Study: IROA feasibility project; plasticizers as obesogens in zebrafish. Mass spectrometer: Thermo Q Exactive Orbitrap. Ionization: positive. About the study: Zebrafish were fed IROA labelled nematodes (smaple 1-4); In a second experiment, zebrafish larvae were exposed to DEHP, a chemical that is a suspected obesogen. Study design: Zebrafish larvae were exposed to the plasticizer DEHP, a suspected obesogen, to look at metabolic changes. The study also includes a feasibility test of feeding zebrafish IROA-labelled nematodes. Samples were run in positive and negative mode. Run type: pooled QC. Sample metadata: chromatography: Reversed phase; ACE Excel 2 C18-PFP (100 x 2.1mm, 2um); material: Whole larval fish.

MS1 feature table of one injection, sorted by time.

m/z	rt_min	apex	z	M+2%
151.047	0.85	2.0e5	-	-
171.051	0.85	1.8e5	-	-
185.042	0.85	1.5e5	-	-
74.023	0.85	1.4e5	-	-
79.018	0.85	1.4e6	-	-
98.512	0.85	1.4e5	-	-
130.062	0.85	5.4e5	-	-
246.143	0.85	3.7e5	-	-
112.050	0.85	2.0e5	-	-
98.984	0.85	1.8e5	-	-
248.059	0.86	3.9e5	-	-
421.157	0.86	5.1e5	-	-
132.101	0.86	1.8e5	-	-
101.059	0.86	1.6e5	-	-
278.080	0.87	4.3e5	-	-
844.702	0.87	1.4e5	-	-
345.140	0.87	1.4e5	-	-
347.016	0.87	4.7e5	1	-
219.097	0.87	3.0e5	-	-
161.092	0.87	3.0e5	-	-
332.145	0.87	2.7e5	-	-
100.033	0.87	1.7e5	-	-
309.092	0.87	4.7e5	-	-
203.103	0.87	1.7e5	-	-
344.012	0.87	1.4e5	-	-
148.096	0.88	7.3e5	-	-
249.155	0.88	4.7e5	-	-
188.103	0.88	4.6e5	-	-
638.100	0.88	3.2e5	-	-
116.106	0.88	2.9e5	-	-
128.071	0.88	1.8e5	-	-
154.059	0.88	1.4e5	-	-
170.032	0.88	1.7e5	-	-
263.146	0.88	7.1e5	-	-
424.165	0.88	5.8e5	1	-
901.231	0.88	3.2e5	1	-
292.113	0.89	7.9e5	-	-
276.118	0.89	7.8e5	1	-
279.119	0.89	7.7e5	1	-
102.055	0.89	7.2e5	-	-
609.144	0.89	5.9e5	1	-
152.037	0.89	2.8e5	-	-
930.186	0.89	2.1e5	1	-
127.050	0.89	2.1e5	-	-
210.163	0.89	1.8e5	-	-
87.079	0.89	1.4e5	-	-
368.165	0.89	1.3e6	1	-
137.071	0.89	1.3e6	1	-
193.154	0.89	1.2e6	1	-
191.102	0.89	1.0e6	-	-
106.086	0.89	8.8e5	-	-
162.076	0.89	8.5e5	-	-
143.081	0.89	7.4e5	-	-
134.044	0.89	6.7e5	-	-
159.076	0.89	4.9e5	-	-
639.102	0.89	2.2e5	-	-
146.044	0.89	1.9e5	-	-
72.055	0.89	1.8e5	-	-
264.153	0.89	1.3e5	-	-
88.039	0.89	3.5e5	-	-
247.091	0.90	1.0e6	1	-
90.055	0.90	9.4e5	-	-
187.071	0.90	9.1e5	1	-
207.170	0.90	4.9e5	-	-
205.117	0.90	2.2e5	-	-
176.055	0.90	1.4e5	-	-
205.154	0.90	3.9e5	-	-
179.008	0.90	2.5e5	-	-
269.125	0.90	1.8e5	-	-
292.575	0.90	1.5e5	-	-
294.232	0.90	1.3e5	-	-
245.136	0.90	4.6e5	-	-
178.009	0.90	4.5e5	-	-
623.134	0.90	4.4e5	-	-
357.007	0.90	3.1e5	1	89
118.050	0.90	2.2e5	-	-
180.007	0.90	1.9e5	-	-
647.099	0.90	1.8e5	-	-
213.123	0.91	1.0e6	1	-
243.145	0.91	5.8e5	-	-
355.010	0.91	5.5e5	-	-
173.129	0.91	2.9e5	-	-
86.060	0.91	2.1e5	-	-
331.044	0.91	9.5e5	1	-
70.013	0.91	6.1e5	-	-
174.012	0.91	6.0e5	-	-
190.118	0.91	5.7e5	-	-
91.027	0.91	2.8e5	-	-
117.055	0.91	2.6e5	-	-
251.112	0.91	2.2e5	-	-
231.145	0.91	1.7e5	-	-
200.139	0.91	1.5e5	-	-
806.118	0.91	1.5e5	-	-
178.090	0.91	2.0e5	-	-
179.048	0.92	5.2e5	-	-
152.022	0.92	4.0e5	-	-
86.071	0.92	3.3e5	-	-
92.522	0.92	1.6e5	-	-
806.205	0.92	1.6e5	-	-
156.076	0.92	1.5e5	-	-
